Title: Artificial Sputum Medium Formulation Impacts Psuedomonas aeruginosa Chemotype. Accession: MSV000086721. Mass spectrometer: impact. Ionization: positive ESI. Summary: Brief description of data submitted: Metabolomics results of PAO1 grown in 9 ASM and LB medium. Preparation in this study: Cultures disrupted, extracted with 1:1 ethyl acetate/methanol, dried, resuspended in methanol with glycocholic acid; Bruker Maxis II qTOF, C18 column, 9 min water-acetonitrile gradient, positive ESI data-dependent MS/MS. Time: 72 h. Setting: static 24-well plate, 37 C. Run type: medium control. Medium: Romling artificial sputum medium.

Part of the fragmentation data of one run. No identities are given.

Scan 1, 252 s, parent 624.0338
No.,m/e,abundance
1,540.0070,11
2,558.0170,4
3,622.0285,100

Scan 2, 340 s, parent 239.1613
No.,m/e,abundance
1,98.9760,100
2,116.9865,7
3,126.9624,4
4,143.1242,4
5,149.1067,8
6,156.8901,8
7,158.9973,10
8,173.0403,5
9,174.8982,4
10,177.0476,4
11,192.9100,4
12,194.9953,4
13,196.9253,6
14,224.0762,4

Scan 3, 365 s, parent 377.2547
No.,m/e,abundance
1,57.0703,4
2,86.0953,5
3,125.0013,27
4,149.0637,13
5,153.1261,4
6,163.0136,4
7,184.0733,100
8,185.0765,12
9,185.1360,4
10,186.0784,5
11,224.0952,4
12,256.9644,6
13,260.1056,4
14,375.2424,4

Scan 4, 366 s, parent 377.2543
No.,m/e,abundance
1,60.0831,4
2,86.0986,12
3,104.1141,6
4,124.9988,11
5,132.9620,6
6,133.1052,4
7,166.0615,9
8,184.0739,100
9,185.0770,17
10,208.0564,3
11,214.9913,3
12,243.0824,4
13,256.9543,4
14,336.1707,4

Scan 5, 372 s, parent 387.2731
No.,m/e,abundance
1,88.0208,4
2,116.0805,4
3,139.0571,3
4,153.0716,3
5,184.0759,4
6,210.0775,4
7,214.9568,4
8,215.1388,3
9,235.1735,4
10,266.0448,4
11,268.1621,4
12,347.0589,3
13,370.9701,3
14,387.2733,100

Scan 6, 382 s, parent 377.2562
No.,m/e,abundance
1,70.0664,6
2,86.1013,7
3,104.0756,8
4,115.0755,6
5,116.0690,6
6,125.0004,17
7,133.0419,5
8,184.0740,100
9,194.0444,6
10,201.0584,7
11,295.1948,6
12,317.1442,23
13,318.1442,8
14,335.1500,11

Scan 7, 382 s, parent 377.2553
No.,m/e,abundance
1,85.1039,14
2,86.0969,8
3,100.0741,7
4,110.0699,6
5,125.0002,17
6,132.0685,11
7,167.0014,6
8,184.0042,6
9,184.0728,100
10,185.0778,16
11,256.9641,8
12,317.1426,17
13,335.1617,6
14,365.1532,6

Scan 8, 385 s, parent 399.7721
No.,m/e,abundance
1,97.1041,43
2,98.9621,56
3,110.9782,36
4,118.9680,27
5,124.9999,86
6,184.0725,100
7,241.1081,28
8,283.2646,85
9,295.1944,35
10,319.1960,85
11,321.2152,44
12,341.2006,27
13,357.2302,33
14,385.0059,31

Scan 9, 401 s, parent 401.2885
No.,m/e,abundance
1,86.1069,4
2,109.1023,4
3,137.0593,5
4,159.9810,2
5,166.0627,2
6,167.0665,3
7,184.0752,13
8,240.2415,2
9,283.2607,5
10,319.1962,3
11,321.2159,4
12,339.2224,3
13,359.9907,2
14,401.2875,100

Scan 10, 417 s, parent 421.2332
No.,m/e,abundance
1,86.0982,6
2,124.9975,5
3,141.0883,4
4,146.9821,40
5,203.0453,14
6,221.0562,16
7,295.1935,5
8,321.1438,43
9,321.2108,13
10,322.1504,7
11,322.2167,6
12,339.2240,12
13,347.6982,4
14,421.2322,100

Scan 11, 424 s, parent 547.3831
No.,m/e,abundance
1,124.9965,3
2,145.0974,3
3,184.0711,11
4,208.0133,3
5,300.1931,3
6,313.2748,3
7,318.1536,3
8,321.2165,6
9,339.2207,3
10,379.2449,4
11,478.3385,3
12,502.3304,3
13,529.8963,4
14,547.3832,100

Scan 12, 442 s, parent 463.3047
No.,m/e,abundance
1,100.0502,7
2,105.0687,5
3,112.0471,4
4,129.1003,4
5,141.0504,5
6,156.0749,7
7,161.0116,5
8,166.0627,7
9,184.0731,25
10,236.0022,4
11,289.1026,4
12,321.2090,5
13,337.1638,11
14,463.3014,100

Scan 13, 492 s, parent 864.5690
No.,m/e,abundance
1,146.9831,40
2,184.0740,28
3,577.5211,5
4,599.5004,16
5,600.5054,8
6,721.4853,7
7,723.4935,27
8,724.5005,12
9,780.5538,11
10,781.5513,8
11,782.5671,100
12,783.5705,41
13,784.5790,15
14,864.5714,10

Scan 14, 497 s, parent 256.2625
No.,m/e,abundance
1,80.9468,6
2,97.0652,6
3,102.0920,10
4,116.1094,8
5,158.1540,4
6,184.0768,4
7,256.2633,100

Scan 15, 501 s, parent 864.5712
No.,m/e,abundance
1,146.9837,42
2,184.0741,40
3,262.0516,13
4,577.5206,17
5,597.4880,10
6,599.5067,18
7,723.4948,42
8,724.4994,12
9,780.5442,10
10,781.5462,10
11,782.5674,100
12,783.5725,31
13,784.5740,15
14,864.5711,16

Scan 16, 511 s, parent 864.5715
No.,m/e,abundance
1,86.0989,9
2,146.9827,46
3,184.0730,37
4,262.0519,8
5,577.5212,16
6,578.5306,12
7,599.5048,24
8,721.4684,9
9,723.4943,32
10,724.5007,23
11,780.5433,8
12,782.5662,100
13,783.5755,59
14,784.5728,21

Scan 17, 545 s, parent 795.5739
No.,m/e,abundance
1,146.9811,23
2,162.9557,6
3,184.0724,100
4,185.0752,8
5,599.4991,4
6,615.4959,6
7,625.5139,5
8,652.5441,4
9,723.4895,5
10,739.4750,5
11,749.5076,4
12,782.5674,10
13,783.5689,5
14,793.5737,5

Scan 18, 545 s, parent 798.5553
No.,m/e,abundance
1,86.0976,9
2,146.9817,14
3,162.9567,13
4,184.0726,100
5,185.0759,8
6,615.4985,16
7,616.5014,4
8,724.4920,5
9,739.4835,24
10,740.4878,8
11,782.5692,6
12,783.5670,5
13,796.5704,4
14,798.5571,20

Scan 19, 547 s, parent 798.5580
No.,m/e,abundance
1,86.0979,9
2,146.9817,23
3,162.9561,21
4,184.0730,100
5,185.0764,4
6,615.4973,23
7,616.4996,9
8,739.4802,21
9,740.4816,11
10,749.5076,5
11,750.5172,4
12,782.5663,7
13,783.5723,8
14,798.5560,27

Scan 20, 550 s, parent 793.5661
No.,m/e,abundance
1,86.0983,4
2,146.9820,19
3,184.0728,100
4,185.0763,7
5,599.4977,4
6,611.5054,3
7,621.4877,3
8,651.5361,7
9,653.5491,4
10,723.4913,4
11,782.5662,12
12,783.5740,4

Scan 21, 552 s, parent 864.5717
No.,m/e,abundance
1,86.0991,6
2,146.9818,45
3,184.0726,14
4,577.5185,7
5,599.5044,20
6,723.4966,34
7,724.5028,14
8,780.5505,6
9,782.5686,100
10,783.5695,70
11,784.5741,12
12,804.5482,14
13,809.5948,6
14,864.5712,7

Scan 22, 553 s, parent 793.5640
No.,m/e,abundance
1,86.0980,5
2,146.9824,28
3,184.0729,100
4,185.0774,5
5,599.5081,5
6,615.5078,4
7,621.4842,6
8,625.5184,4
9,651.5325,9
10,723.4988,7
11,745.4768,4
12,749.5046,6
13,782.5674,12
14,783.5738,8

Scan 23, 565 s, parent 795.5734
No.,m/e,abundance
1,146.9818,52
2,162.9580,7
3,184.0730,100
4,599.5017,9
5,611.5026,12
6,615.4941,7
7,625.5179,8
8,653.5469,9
9,723.4985,7
10,737.4676,12
11,739.4798,11
12,782.5667,9
13,783.5710,19
14,795.5654,8

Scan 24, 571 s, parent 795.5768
No.,m/e,abundance
1,86.0980,15
2,146.9826,72
3,184.0730,100
4,599.5020,12
5,611.4998,11
6,613.4802,16
7,614.4927,11
8,625.5182,14
9,723.4949,18
10,735.4971,12
11,737.4771,15
12,749.5068,15
13,782.5688,38
14,783.5675,19

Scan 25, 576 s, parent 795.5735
No.,m/e,abundance
1,146.9812,72
2,162.9564,15
3,184.0730,100
4,577.5212,15
5,599.5060,14
6,613.4786,27
7,625.5156,20
8,652.5397,13
9,653.5451,16
10,655.5647,13
11,723.4921,15
12,737.4758,24
13,782.5656,37
14,783.5755,16

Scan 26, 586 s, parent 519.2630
No.,m/e,abundance
1,120.0835,3
2,137.0979,2
3,138.0618,3
4,167.1193,2
5,183.0577,2
6,184.0771,2
7,206.1167,4
8,288.1989,2
9,381.3047,2
10,458.3602,2
11,476.2956,2
12,517.3235,2
13,517.4309,3
14,519.2610,100

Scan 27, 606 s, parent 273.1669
No.,m/e,abundance
1,91.0560,15
2,121.0640,5
3,184.1819,6
4,197.9676,6
5,232.0622,11
6,273.1681,100

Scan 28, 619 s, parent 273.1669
No.,m/e,abundance
1,98.9811,6
2,125.0893,6
3,128.1217,5
4,189.0981,6
5,195.1378,6
6,230.1403,6
7,232.0634,15
8,256.2581,5
9,273.1666,100

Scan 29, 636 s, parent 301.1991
No.,m/e,abundance
1,163.1541,7
2,171.0993,6
3,183.1791,6
4,199.0520,7
5,231.1251,6
6,242.2535,6
7,255.1724,5
8,301.2009,100

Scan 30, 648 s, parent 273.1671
No.,m/e,abundance
1,120.1045,6
2,125.0614,6
3,160.0742,5
4,208.0970,6
5,212.2005,5
6,215.1327,5
7,230.1398,6
8,273.1672,100

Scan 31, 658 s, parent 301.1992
No.,m/e,abundance
1,149.1053,5
2,159.1178,5
3,172.0603,6
4,223.1769,6
5,240.2345,8
6,256.1621,5
7,301.1995,100

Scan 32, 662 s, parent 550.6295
No.,m/e,abundance
1,135.0557,2
2,152.1127,2
3,191.1837,2
4,195.0650,2
5,195.0980,2
6,205.2068,2
7,211.0597,2
8,216.1074,3
9,238.1037,2
10,288.2356,2
11,299.3556,2
12,375.2237,3
13,548.3538,2
14,550.6280,100

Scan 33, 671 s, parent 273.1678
No.,m/e,abundance
1,128.1040,5
2,149.0722,5
3,175.0673,7
4,232.0590,10
5,257.1054,6
6,273.1676,100

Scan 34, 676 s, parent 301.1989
No.,m/e,abundance
1,95.0827,5
2,117.0715,5
3,153.0522,5
4,157.0884,9
5,174.0421,5
6,183.1769,4
7,218.1067,5
8,227.1719,4
9,301.1991,100

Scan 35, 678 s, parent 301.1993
No.,m/e,abundance
1,67.0554,9
2,95.0856,10
3,151.1087,7
4,255.1626,7
5,259.1313,6
6,301.1976,100

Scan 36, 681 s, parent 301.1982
No.,m/e,abundance
1,111.0826,7
2,157.0451,6
3,158.0508,6
4,197.1155,6
5,240.2259,9
6,279.1251,6
7,284.1774,6
8,301.1970,100

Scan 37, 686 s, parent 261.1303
No.,m/e,abundance
1,146.0601,10
2,147.0588,11
3,158.0609,10
4,174.9881,12
5,175.0615,100
6,176.0659,29
7,188.0688,17
8,189.0806,13
9,227.1192,11
10,261.1275,55

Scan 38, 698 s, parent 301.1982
No.,m/e,abundance
1,79.0541,5
2,240.2361,7
3,284.1530,7
4,301.1985,100

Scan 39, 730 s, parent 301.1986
No.,m/e,abundance
1,95.0842,7
2,157.0807,6
3,159.1138,6
4,160.1200,6
5,255.1498,6
6,256.1693,7
7,301.1980,100

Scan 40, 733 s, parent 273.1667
No.,m/e,abundance
1,177.0917,5
2,232.0625,31
3,273.1669,100

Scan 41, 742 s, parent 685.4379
No.,m/e,abundance
1,99.1201,6
2,149.0566,5
3,223.0895,6
4,254.1423,5
5,285.0028,7
6,324.1875,5
7,381.1783,5
8,382.1684,5
9,389.1960,6
10,409.2918,5
11,500.3342,5
12,603.3429,5
13,683.4238,9
14,685.4354,100

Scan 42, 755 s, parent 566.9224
No.,m/e,abundance
1,300.9070,20
2,313.9133,17
3,318.9244,14
4,355.9312,19
5,470.8768,15
6,525.8971,21
7,526.8959,24
8,529.8913,100
9,530.8945,29
10,531.8918,11
11,543.9051,20
12,547.8994,40
13,548.9077,12
14,564.6196,16

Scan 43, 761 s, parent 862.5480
No.,m/e,abundance
1,86.0972,5
2,146.9812,35
3,575.5018,6
4,597.4818,18
5,598.4864,7
6,599.4969,5
7,721.4742,27
8,722.4785,11
9,723.4893,9
10,780.5461,100
11,781.5492,45
12,782.5603,42
13,783.5646,13
14,862.5507,4

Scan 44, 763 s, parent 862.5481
No.,m/e,abundance
1,86.0971,6
2,146.9810,41
3,575.5005,6
4,597.4825,22
5,598.4874,7
6,599.4971,5
7,721.4741,30
8,722.4771,12
9,723.4857,10
10,724.4916,4
11,780.5462,100
12,781.5491,43
13,782.5605,41
14,783.5643,14

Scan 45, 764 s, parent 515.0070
No.,m/e,abundance
1,104.9927,62
2,186.9946,100
3,187.9986,4
4,268.9979,49
5,270.0008,3

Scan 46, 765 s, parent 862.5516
No.,m/e,abundance
1,86.0975,6
2,146.9818,43
3,575.5062,7
4,597.4849,19
5,598.4871,6
6,599.4989,8
7,721.4774,29
8,722.4789,11
9,723.4907,11
10,780.5500,100
11,781.5533,46
12,782.5638,40
13,783.5662,16
14,862.5536,4

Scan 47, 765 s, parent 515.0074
No.,m/e,abundance
1,104.9927,59
2,186.9940,100
3,187.9987,8
4,268.9975,43
5,270.0021,3

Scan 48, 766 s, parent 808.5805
No.,m/e,abundance
1,86.0977,11
2,146.9817,67
3,184.0725,100
4,603.5308,7
5,625.5151,25
6,626.5192,13
7,747.4910,7
8,749.5074,29
9,750.5108,12
10,780.5519,8
11,781.5546,5
12,782.5642,6
13,806.5634,14
14,808.5800,50

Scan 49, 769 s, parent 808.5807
No.,m/e,abundance
1,86.0976,5
2,146.9820,39
3,184.0725,100
4,185.0755,8
5,603.5351,7
6,625.5152,18
7,626.5190,6
8,747.4954,4
9,749.5079,15
10,750.5112,7
11,780.5538,6
12,782.5627,5
13,806.5649,9
14,808.5800,33

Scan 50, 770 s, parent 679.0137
No.,m/e,abundance
1,104.9923,16
2,186.9945,64
3,188.0003,5
4,268.9982,100
5,270.0009,17
6,351.0015,10
7,433.0023,16
8,434.0092,3

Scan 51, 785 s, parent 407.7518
No.,m/e,abundance
1,86.0967,65
2,125.0011,66
3,157.0178,21
4,163.0158,100
5,170.9937,61
6,174.9903,24
7,184.0723,72
8,184.9876,20
9,185.0098,51
10,197.0111,20
11,209.0088,17
12,211.0295,26
13,239.9955,17
14,335.1698,50
